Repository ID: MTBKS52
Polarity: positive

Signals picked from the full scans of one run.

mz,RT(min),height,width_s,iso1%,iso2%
158.968,0.36,4.7e1,21,-,-
113.968,0.39,5.1e1,6,14,-
146.170,0.69,6.0e1,4,-,-
151.041,0.70,1.0e2,5,-,-
244.028,0.70,7.3e1,4,-,-
110.005,0.71,7.7e2,4,-,-
129.043,0.71,3.7e2,4,-,-
223.996,0.71,3.6e2,4,-,-
182.968,0.71,2.6e2,4,-,-
112.011,0.71,2.5e2,4,-,-
243.028,0.71,2.1e2,5,-,-
200.979,0.71,2.0e2,4,-,-
413.893,0.71,1.5e2,3,-,-
640.893,0.71,1.5e2,3,-,-
128.025,0.71,1.5e2,4,-,-
671.846,0.71,1.4e2,4,-,-
639.894,0.71,1.3e2,3,-,-
225.996,0.71,1.3e2,4,-,-
669.844,0.71,1.2e2,3,-,-
670.851,0.71,1.2e2,3,-,-
224.999,0.71,1.1e2,3,-,-
268.955,0.71,1.1e2,4,-,-
642.883,0.71,1.0e2,3,60,-
299.911,0.71,1.0e2,4,-,-
184.967,0.71,8.8e1,4,-,-
183.971,0.71,8.6e1,4,-,-
672.839,0.71,8.2e1,3,-,-
414.895,0.71,8.0e1,3,-,-
131.044,0.71,7.4e1,4,-,-
202.980,0.71,6.5e1,5,-,-
700.801,0.71,6.4e1,4,-,-
702.806,0.71,6.0e1,3,65,-
270.954,0.71,6.0e1,3,-,-
189.102,0.71,5.8e1,5,-,-
127.032,0.71,5.3e1,5,-,-
441.887,0.71,5.2e1,4,-,-
256.950,0.71,5.1e1,3,-,-
111.014,0.72,2.6e2,5,-,-
254.949,0.72,2.3e2,4,-,-
170.073,0.72,1.3e2,4,-,-
130.044,0.72,8.9e1,4,-,-
214.921,0.72,8.3e1,4,-,-
415.890,0.72,7.4e1,4,-,-
147.057,0.72,6.2e1,4,-,-
410.932,0.72,5.5e1,4,-,-
300.910,0.72,5.2e1,3,-,-
140.966,0.73,3.4e2,4,-,-
114.992,0.73,1.1e2,4,-,-
112.973,0.73,1.1e2,4,-,-
231.934,0.73,9.6e1,5,-,-
384.932,0.73,7.7e1,4,-,-
100.029,0.73,5.5e1,4,-,-
201.978,0.73,5.2e1,4,-,-
296.951,0.73,4.8e1,3,-,-
255.947,0.74,7.9e1,4,-,-
358.845,0.77,1.1e2,3,-,-
542.738,0.78,8.9e2,3,-,-
544.738,0.78,4.7e2,3,-,-
526.765,0.78,3.6e2,3,-,-
442.807,0.78,2.7e2,4,-,-
374.818,0.78,1.6e2,3,-,-
546.738,0.78,1.1e2,3,-,-
190.919,0.78,1.1e2,3,-,-
712.660,0.78,9.6e1,2,-,-
696.686,0.78,9.6e1,3,-,-
884.549,0.79,1.1e2,4,-,-
444.802,0.79,1.1e2,3,-,-
290.851,0.80,2.9e3,3,-,-
206.886,0.80,1.7e3,3,-,-
122.927,0.80,9.9e2,4,-,-
292.854,0.80,9.1e2,3,-,-
458.776,0.80,7.4e2,3,-,-
208.891,0.80,4.9e2,3,-,-
460.774,0.80,3.4e2,2,-,-
632.660,0.80,2.5e2,2,-,-
124.928,0.80,2.3e2,3,-,-
634.660,0.80,1.8e2,2,-,-
294.854,0.80,1.2e2,5,-,-
1044.464,0.80,5.6e1,2,-,-
214.854,0.80,1.2e2,4,-,-
854.572,0.80,5.7e1,3,-,-
112.901,0.82,3.1e2,2,-,-
175.124,0.82,2.8e2,3,-,-
204.878,0.82,8.7e1,3,-,-
185.038,0.83,6.5e2,2,-,-
484.722,0.83,1.0e2,3,-,-
296.077,0.83,9.6e1,3,-,-
187.036,0.83,5.7e1,3,-,-
174.900,0.84,1.8e2,5,-,-
147.081,0.85,3.4e2,4,-,-
131.058,0.85,5.3e1,4,-,-
148.062,0.85,5.6e2,3,-,-
130.051,0.85,4.9e2,5,-,-
102.060,0.85,1.1e2,4,-,-
149.069,0.85,5.8e1,4,-,-
104.074,0.86,1.4e2,2,-,-
215.025,0.86,7.8e1,4,-,-
219.033,0.88,1.5e2,4,-,-
455.123,0.89,2.6e2,3,-,-
293.070,0.91,5.1e2,3,-,-
263.023,0.91,4.7e2,8,-,-
138.058,0.91,3.1e2,3,-,-
116.073,0.92,3.2e2,2,-,-
489.198,0.92,1.4e2,4,-,-
247.054,0.92,6.1e1,8,-,-
543.139,0.93,1.0e3,3,22,14
490.186,0.93,3.1e2,6,-,-
448.175,0.93,6.0e1,4,-,-
161.099,0.93,5.5e1,4,-,-
652.236,0.93,5.4e1,2,-,-
348.076,0.94,7.9e2,2,-,-
335.071,0.94,3.8e2,3,16,-
343.131,0.94,3.5e2,2,-,-
145.053,0.94,2.2e2,3,-,-
276.126,0.94,1.7e2,3,-,-
685.252,0.94,1.5e2,2,-,-
163.065,0.94,1.4e2,4,-,-
523.195,0.94,1.3e2,2,-,-
289.101,0.94,1.3e2,3,-,-
441.111,0.94,6.8e1,2,-,-
271.090,0.94,6.1e1,2,-,-
690.202,0.94,5.0e1,3,-,-
325.121,0.95,4.7e2,3,-,-
127.044,0.95,2.4e2,4,-,-
261.045,0.95,1.0e2,2,-,-
541.141,0.95,5.8e1,4,-,-
484.132,0.95,5.4e1,3,-,-
1579.508,0.95,4.7e1,3,-,-
381.072,0.96,3.2e3,8,-,-
382.089,0.96,8.4e2,7,-,-
383.089,0.96,6.2e2,6,16,-
723.203,0.96,5.0e2,4,27,-
365.113,0.96,4.3e2,6,17,-
1065.322,0.96,1.9e2,3,44,24
738.162,0.96,1.5e2,4,-,-
1407.438,0.96,1.3e2,4,-,-
503.216,0.96,1.1e2,2,-,-
712.200,0.96,7.2e1,4,54,-
576.106,0.96,6.9e1,5,32,-
643.178,0.96,5.9e1,3,-,-
460.212,0.97,2.1e2,3,-,-
118.090,0.97,1.3e2,4,-,-
797.139,0.97,7.1e1,4,-,-
1201.242,0.97,5.7e1,4,-,-
517.017,0.99,1.3e2,6,-,-
859.131,0.99,9.5e1,5,-,-
277.039,1.03,7.9e1,6,-,-
396.044,1.03,6.5e1,6,-,-
242.998,1.15,8.0e1,4,-,-
118.090,1.30,1.2e2,4,-,-
348.074,1.31,8.4e2,2,17,-
484.122,1.31,9.2e1,3,-,-
146.097,1.31,8.4e1,3,-,-
364.075,1.32,8.3e1,3,-,-
133.038,1.42,6.3e1,6,-,-
150.062,1.43,9.8e1,7,-,-
169.017,1.51,8.8e1,8,-,-
437.986,1.54,6.9e1,6,-,-
129.021,1.55,1.0e2,7,-,-
393.993,1.55,7.4e1,6,-,-
437.981,1.56,5.6e1,5,-,-
139.008,1.56,8.9e1,9,-,-
438.986,1.56,5.6e1,3,-,-
337.093,1.70,6.2e1,8,23,-
141.964,1.76,8.0e1,25,13,-
123.046,1.78,3.2e2,6,14,-
165.058,1.78,3.1e2,5,-,-
322.092,1.80,3.4e2,4,28,-
643.180,1.80,2.3e2,4,30,-
323.094,1.80,6.9e1,4,-,-
130.053,1.81,7.8e1,10,-,-
332.145,1.82,8.5e1,4,-,-
307.085,1.88,5.1e2,4,29,-
182.083,1.88,4.4e2,3,-,-
613.166,1.88,3.9e2,2,26,13
165.059,1.88,3.0e2,4,9,-
136.079,1.88,1.6e2,4,-,-
308.090,1.88,1.4e2,4,-,-
484.125,1.88,1.4e2,3,-,-
355.083,1.88,9.9e1,3,-,-
147.048,1.88,4.9e1,3,-,-
101.026,1.89,1.3e2,4,-,-
289.981,1.89,7.4e1,4,-,-
408.009,1.89,7.3e1,2,-,-
170.051,1.92,6.3e1,4,-,-
348.078,1.95,2.1e2,3,-,-
132.106,1.96,2.7e2,4,-,-
269.116,1.98,2.6e2,3,-,-
136.064,1.99,2.1e2,5,-,-
152.063,2.05,6.4e1,3,-,-
141.964,2.12,9.1e1,20,-,-
334.169,2.12,5.2e1,4,-,-
229.162,2.16,9.7e1,3,-,-
538.136,2.30,5.4e1,3,-,-
158.967,2.49,6.2e1,51,-,-
219.977,2.52,6.5e1,4,-,-
121.090,2.55,5.6e1,3,-,-
120.082,2.55,4.5e2,3,-,-
167.096,2.55,8.6e1,4,-,-
217.111,2.66,5.2e1,4,-,-
